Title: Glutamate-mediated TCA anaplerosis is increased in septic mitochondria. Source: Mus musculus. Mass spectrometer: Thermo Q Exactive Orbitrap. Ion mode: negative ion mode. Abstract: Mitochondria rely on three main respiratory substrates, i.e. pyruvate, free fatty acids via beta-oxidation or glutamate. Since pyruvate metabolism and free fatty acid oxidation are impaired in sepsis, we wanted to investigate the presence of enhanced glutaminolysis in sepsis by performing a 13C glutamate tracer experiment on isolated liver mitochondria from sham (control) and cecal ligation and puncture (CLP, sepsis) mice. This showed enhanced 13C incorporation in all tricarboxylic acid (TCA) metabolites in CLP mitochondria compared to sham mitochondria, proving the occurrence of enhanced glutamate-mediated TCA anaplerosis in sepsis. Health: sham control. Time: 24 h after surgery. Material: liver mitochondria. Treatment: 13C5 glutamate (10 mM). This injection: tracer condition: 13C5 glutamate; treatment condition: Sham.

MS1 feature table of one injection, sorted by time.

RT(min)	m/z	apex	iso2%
8.03	218.007	3.3e5	-
8.04	103.040	4.0e6	-
8.04	203.024	4.8e5	-
8.04	181.010	3.9e5	-
8.04	99.009	3.9e5	-
8.06	277.120	2.3e5	-
8.08	320.162	6.3e5	-
8.10	312.096	7.2e5	-
8.10	135.044	5.8e5	-
8.10	107.037	4.8e5	-
8.10	408.115	2.0e5	-
8.11	103.040	4.1e6	-
8.11	302.067	2.7e6	31
8.11	370.138	1.1e6	7
8.11	342.106	3.4e5	-
8.11	356.122	2.1e5	-
8.11	327.109	2.0e5	-
8.12	381.010	3.3e5	-
8.12	156.991	2.9e5	-
8.12	169.012	2.0e5	-
8.14	378.216	3.0e5	-
8.15	201.026	3.4e6	-
8.15	305.024	1.2e6	-
8.15	241.106	2.0e5	-
8.21	171.028	4.4e5	-
8.21	172.135	2.0e5	-
8.22	321.131	2.9e6	-
8.22	187.109	1.0e6	-
8.22	343.113	9.7e5	-
8.22	142.020	8.3e5	-
8.22	335.085	4.6e5	-
8.22	253.081	4.1e5	-
8.22	365.095	3.2e5	-
8.23	313.103	7.9e5	-
8.23	248.097	2.5e5	-
8.24	365.158	2.9e5	-
8.26	247.113	1.9e6	4
8.26	329.116	2.0e5	-
8.28	183.028	2.4e5	-
8.29	221.094	2.0e6	-
8.29	290.115	1.1e6	-
8.30	347.123	1.1e6	-
8.30	202.029	2.3e5	-
8.31	343.092	5.8e5	-
8.31	116.036	3.2e5	-
8.31	429.127	1.9e5	-
8.32	406.098	1.3e6	-
8.32	373.174	2.2e5	-
8.33	105.020	6.6e5	-
8.33	284.162	3.1e5	-
8.34	223.021	1.9e6	-
8.34	360.178	4.4e5	-
8.34	155.002	3.4e5	-
8.34	158.119	2.0e5	-
8.35	133.052	9.3e5	-
8.35	299.007	7.9e5	-
8.36	267.047	4.1e5	-
8.36	291.103	2.5e5	-
8.38	387.027	4.7e5	-
8.43	272.114	6.1e5	-
8.43	355.089	5.5e5	-
8.43	331.142	2.6e5	-
8.44	349.100	8.4e5	-
8.44	255.149	4.6e5	-
8.44	227.104	3.1e5	-
8.44	332.135	2.2e5	-
8.44	249.128	2.1e5	-
8.45	267.097	3.1e6	-
8.45	78.959	1.1e6	-
8.45	327.118	1.0e6	-
8.45	201.125	7.7e5	-
8.45	157.012	4.3e5	-
8.45	116.072	1.9e5	-
8.46	317.113	7.5e5	-
8.46	591.179	2.1e5	-
8.47	371.145	2.0e5	-
8.48	201.039	3.0e5	-
8.48	287.995	2.3e5	-
8.49	185.044	2.4e6	-
8.49	256.125	1.2e6	-
8.49	278.107	4.7e5	-
8.49	291.990	4.4e5	-
8.49	152.996	3.1e5	-
8.50	327.047	2.3e6	-
8.50	409.051	4.5e5	-
8.50	172.135	2.1e5	-
8.51	278.115	3.5e6	-
8.51	360.119	3.6e5	-
8.52	401.131	8.8e5	-
8.52	221.025	2.8e5	-
8.55	341.110	1.9e6	-
8.55	298.178	7.3e5	-
8.55	261.030	2.6e5	-
8.55	249.979	2.4e5	-
8.56	96.970	3.3e6	-
8.56	349.050	2.2e5	-
8.56	235.055	2.0e5	-
8.57	560.142	1.1e6	-
8.57	582.124	7.8e5	-
8.57	483.135	3.6e5	-
8.57	423.113	2.0e5	-
8.58	308.100	2.9e6	-
8.58	174.114	1.6e6	-
8.58	229.070	5.8e5	-
8.58	390.103	5.5e5	-
8.58	213.073	2.0e5	-
8.59	279.567	9.9e5	-
8.61	343.996	4.8e5	-
8.61	204.052	2.5e5	-
8.61	102.976	2.1e5	-
8.62	282.959	8.9e5	-
8.62	260.964	3.6e5	-
8.62	357.105	3.3e5	-
8.62	305.003	3.0e5	-
8.62	238.982	2.2e5	-
8.62	396.116	2.0e5	-
8.63	238.911	3.5e5	-
8.64	293.004	2.0e5	-
8.65	178.973	4.7e6	1
8.65	216.929	3.5e6	-
8.65	223.000	1.6e6	5
8.65	220.083	1.2e6	-
8.65	198.918	1.2e6	-
8.65	336.888	6.6e5	-
8.65	314.906	5.9e5	-
8.65	421.067	4.4e5	-
8.65	456.848	3.0e5	-
8.65	98.974	2.6e5	-
8.65	376.137	2.4e5	-
8.65	242.065	2.3e5	-
8.65	194.968	2.3e5	-
8.65	260.893	2.2e5	-
8.65	158.926	2.2e5	-
8.65	532.843	2.2e5	-
8.65	554.825	2.0e5	-
8.66	259.023	1.8e6	-
8.66	194.947	1.7e6	-
8.66	280.169	1.6e6	-
8.66	176.936	1.1e6	-
8.66	260.976	9.6e5	-
8.66	439.087	5.6e5	-
8.66	298.932	5.6e5	-
8.66	254.960	4.6e5	-
8.66	271.022	4.5e5	-
8.66	434.866	3.5e5	-
8.66	276.942	3.5e5	-
8.66	174.947	2.6e5	-
8.66	412.883	2.2e5	-
8.67	122.907	3.2e6	-
8.67	282.123	7.2e5	-
8.67	200.955	3.6e5	-
8.68	296.164	2.5e5	-
8.69	209.067	4.2e5	-
8.70	207.052	2.4e6	-
8.70	140.918	2.0e6	-
8.70	154.929	5.8e5	-
8.70	289.055	2.4e5	-
8.71	156.926	2.1e5	-
8.71	222.921	1.9e5	-
8.72	345.277	2.2e5	-
8.73	309.144	2.9e5	-
8.74	430.053	5.8e5	10
8.74	251.066	3.4e5	-
8.74	257.022	2.4e5	-
8.74	235.040	2.1e5	-
8.75	122.907	3.5e6	-
8.75	127.002	2.3e6	-
8.75	114.056	8.1e5	-
8.75	202.988	2.9e5	-
8.75	209.005	2.3e5	-
8.76	229.084	4.3e5	-
8.76	187.010	2.0e5	-
8.77	124.992	2.3e5	-
8.77	321.232	2.1e5	-
8.78	146.046	3.9e5	-
8.79	233.079	5.9e5	-
8.79	298.143	4.1e5	-
8.79	274.153	3.6e5	-
8.79	132.947	2.6e5	-
8.80	195.811	3.7e6	-
8.80	134.895	1.7e6	-
8.80	92.928	1.3e6	-
8.80	119.035	1.1e6	-
8.80	72.943	1.0e6	-
8.80	94.925	9.5e5	-
8.80	70.946	8.8e5	-
8.80	136.892	5.7e5	-
8.80	272.156	5.6e5	-
8.80	200.098	5.1e5	-
8.80	201.803	4.6e5	-
8.80	160.842	4.0e5	-
8.80	162.839	3.8e5	-
8.80	202.095	3.4e5	-
8.80	192.959	2.8e5	-
8.80	176.057	2.6e5	-
8.80	193.816	2.1e5	-
8.80	203.068	2.1e5	-
8.80	74.940	2.0e5	-
8.80	135.895	1.9e5	-
8.80	374.087	2.9e6	34
8.81	133.052	4.3e6	-
8.81	265.113	2.9e5	-
8.81	176.981	2.6e5	-
8.81	330.133	2.3e5	-
8.82	89.025	4.0e6	-
8.82	119.035	1.3e6	-
8.82	116.973	1.2e6	-
8.82	300.040	5.1e5	-
8.82	118.970	3.9e5	-
8.83	377.087	1.9e6	30
8.83	396.069	5.4e5	29
8.83	436.088	2.7e5	-
8.84	139.081	3.8e6	-
8.84	243.099	6.4e5	-
8.84	146.983	6.1e5	-
8.84	162.996	1.9e5	-
8.85	420.114	5.4e5	-
8.85	160.999	4.6e5	-
8.85	265.081	2.2e5	-
8.85	194.096	2.1e5	-
8.86	171.028	1.4e6	-
8.86	178.973	8.2e5	-
8.86	201.038	6.5e5	-
8.86	92.035	5.2e5	-
8.86	208.984	3.5e5	-
8.87	227.141	4.1e6	1
8.87	229.012	1.4e6	-
8.87	309.144	3.4e5	-
8.87	253.031	2.1e5	-
8.88	280.169	3.3e5	-
8.90	221.084	7.3e5	-
8.90	117.056	2.1e5	-
8.91	285.086	9.3e5	-
8.91	289.034	2.8e5	-
8.92	245.066	9.3e5	-
8.92	138.074	9.2e5	-
8.92	116.051	4.2e5	-
8.92	138.077	3.0e5	-
8.93	295.123	3.0e5	-
8.94	245.115	2.7e6	-
8.94	250.132	5.4e5	-
8.94	193.008	2.4e5	-
8.95	132.049	2.4e6	36
8.95	253.012	8.3e5	-
8.95	191.011	8.0e5	-
8.95	231.051	3.2e5	-
8.95	231.030	2.7e5	-
8.95	267.097	2.0e5	-
8.96	128.036	3.5e6	-
8.96	289.094	2.1e6	-
8.96	259.082	2.0e6	-
8.96	475.170	8.4e5	-
8.96	297.059	8.2e5	-
8.96	307.105	2.9e5	-
8.96	218.030	2.8e5	-
8.96	371.098	2.8e5	-
8.96	284.077	2.4e5	-
8.96	341.085	2.3e5	-
8.96	275.065	2.1e5	-
8.96	237.038	2.1e5	-
8.97	210.039	3.0e5	-
8.98	291.042	3.0e5	-
8.98	155.034	2.5e5	-
8.98	214.052	2.1e5	-
8.99	323.126	4.6e5	-
8.99	379.062	3.0e5	-
9.00	192.053	4.5e5	-
9.00	690.210	2.0e5	-
9.02	297.071	4.0e5	-
9.02	251.104	2.1e5	-
9.03	275.089	1.0e6	44
9.08	220.120	6.3e5	-
9.08	261.125	4.4e5	-
9.09	368.095	1.2e6	-
9.09	450.098	2.1e5	-
9.10	404.119	2.0e5	-
9.11	322.115	2.2e6	-
9.11	259.023	5.3e5	-
9.12	498.168	2.1e5	-
9.14	133.052	4.0e6	-
9.19	171.007	9.6e5	-
9.19	287.995	2.2e5	-
9.22	345.277	2.4e5	-
9.22	171.078	2.2e5	-
9.23	249.056	1.3e6	6
9.23	271.038	6.8e5	-
9.23	266.123	4.2e5	-
9.24	381.010	2.4e5	-
9.25	127.015	2.4e6	-
9.25	259.131	4.4e5	-
9.25	421.077	3.5e5	-
9.25	221.094	2.5e5	-
9.25	95.025	2.2e5	-
9.25	241.106	1.9e5	-
9.26	201.026	3.3e6	-
9.26	265.120	2.9e6	-
9.26	299.007	7.0e5	-
9.26	387.027	5.1e5	-
9.26	347.123	2.9e5	-
9.29	202.027	4.2e5	32
9.29	156.991	3.0e5	-
9.30	217.004	4.2e6	-
9.30	483.135	7.5e5	-
9.30	203.024	5.0e5	-
9.30	282.959	2.0e5	-
9.31	127.002	1.4e6	-
9.31	119.035	8.3e5	-
9.31	283.029	6.7e5	-
9.31	155.002	3.9e5	-
9.32	305.024	1.4e6	-
9.32	202.029	2.1e5	-
9.33	185.044	4.0e6	-
9.33	127.015	2.6e6	-
9.33	159.103	2.3e6	-
9.33	100.004	2.1e5	-
9.33	431.253	2.0e5	-
9.34	157.012	4.6e5	-
9.36	289.105	7.3e5	-
9.36	279.136	5.1e5	-
9.36	311.087	2.3e5	-
9.37	325.018	2.2e5	-
9.39	300.050	2.3e5	-
9.42	235.109	5.0e5	-
9.44	278.115	3.2e5	-
9.45	291.103	2.8e5	-
9.53	122.025	2.1e6	-
9.53	94.030	1.4e6	-
9.53	147.020	6.1e5	-
9.53	118.030	4.5e5	-
9.53	150.056	4.0e5	-
9.53	123.009	2.0e5	-
9.53	171.020	1.9e5	-
9.54	119.035	9.8e5	-
9.54	87.009	7.2e5	-
9.54	223.000	3.5e5	-
9.54	350.041	2.6e5	-
9.55	273.146	3.9e5	-
9.55	169.062	2.8e5	-
9.55	160.106	2.3e5	-
9.56	410.063	4.1e5	-
9.56	440.052	3.6e5	-
9.56	360.124	3.1e5	-
9.57	272.090	6.6e5	-
9.57	285.038	2.4e5	-
9.57	462.034	2.1e5	-
9.58	260.105	7.6e5	-
9.58	294.185	2.5e5	-
9.58	208.984	2.3e5	-
9.58	378.935	2.0e5	-
9.59	453.103	5.8e5	-
9.59	230.945	2.4e5	-
9.59	222.978	2.2e5	-
9.61	75.009	1.9e6	-
9.61	212.934	3.0e5	-
9.62	192.989	4.2e6	2
9.62	237.015	2.2e6	-
9.62	244.960	2.0e6	-
9.62	296.974	1.1e6	-
9.62	168.944	4.7e5	-
9.62	319.018	4.4e5	-
9.62	274.980	2.1e5	-
9.62	341.000	1.9e5	-
9.63	326.964	3.6e5	-
9.63	378.978	2.7e5	-
9.64	214.971	2.8e5	-
9.64	374.194	2.4e5	-
9.64	274.992	1.1e6	-
9.65	73.030	3.1e5	-
9.73	136.041	6.2e5	-
9.73	163.004	3.2e5	-
9.73	134.025	2.5e5	-
9.73	119.025	2.4e5	-
9.74	174.020	2.3e5	-
9.75	151.063	4.0e6	-
9.75	342.113	5.8e5	-
9.75	288.121	1.9e5	-
9.78	119.035	8.2e5	-
9.80	423.113	3.5e5	-
9.81	401.131	2.0e6	-
9.82	217.084	2.1e5	-
9.83	173.045	1.6e6	-
9.84	341.110	4.4e6	-
9.84	261.030	3.0e5	-
9.85	402.135	3.5e5	-
9.86	127.015	2.5e6	-
9.86	119.035	8.6e5	-
9.87	151.063	4.4e6	-
9.87	279.085	8.3e5	-
9.87	113.025	2.6e5	-
9.90	311.108	3.9e5	-
9.92	119.035	8.7e5	-
9.94	151.063	4.0e6	-
9.95	278.163	2.2e5	-
9.96	273.146	9.5e5	-
9.97	304.131	8.6e5	-
9.97	119.035	7.1e5	-
9.99	164.003	7.1e5	-
10.02	274.120	1.1e6	-
10.04	219.978	2.1e5	-
10.05	127.015	2.0e6	-
